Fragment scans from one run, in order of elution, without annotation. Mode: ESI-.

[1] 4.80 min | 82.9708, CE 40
68.5266:999 78.1071:928

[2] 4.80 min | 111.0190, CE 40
106.3909:161 111.0188:999

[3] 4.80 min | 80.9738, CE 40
73.7213:999

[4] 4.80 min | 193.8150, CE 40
61.9873:42 158.8457:102 160.8413:999 160.8896:15 164.9634:17 193.8151:45

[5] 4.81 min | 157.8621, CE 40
61.9873:591 70.9979:110 86.9927:197 100.9326:28 102.9876:300 103.9889:25 114.9875:197 115.9196:33 115.9893:12 122.8934:23 125.8719:58 127.8694:25 130.9827:999 131.0082:14 131.0176:15 131.9843:74 141.8670:19 157.8637:105

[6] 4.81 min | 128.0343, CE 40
94.9041:116 128.0345:999

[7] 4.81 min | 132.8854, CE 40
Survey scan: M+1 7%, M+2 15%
64.0105:23 92.0240:63 99.9250:30 107.0350:24 115.9198:35 132.8855:999

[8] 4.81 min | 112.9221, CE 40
81.2027:99 97.9307:93 102.9882:221 112.9221:999

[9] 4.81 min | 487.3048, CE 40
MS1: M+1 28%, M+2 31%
487.3068:999

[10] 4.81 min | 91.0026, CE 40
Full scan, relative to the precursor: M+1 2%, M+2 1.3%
86.6365:999

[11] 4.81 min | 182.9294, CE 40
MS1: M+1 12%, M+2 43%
61.9873:999 140.1087:11 146.9699:16 182.9294:497

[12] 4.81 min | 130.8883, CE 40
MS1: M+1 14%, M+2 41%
65.0873:8 80.0585:11 102.9876:48 104.9857:11 130.8883:999

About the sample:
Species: Homo sapiens
Instrument: Thermo Q Exactive HF-X Orbitrap
Sample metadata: method: negative ion mode; strain: SNU-668 Erastin-resistant; genotype: ESRP1 knockdown (shRNA); material: gastric cancer cells; chromatography: Reversed phase; ACQUITY UPLC HSS T3 (100 x 2.1 mm, 1.8 µm); treatment: Knockout
Dataset: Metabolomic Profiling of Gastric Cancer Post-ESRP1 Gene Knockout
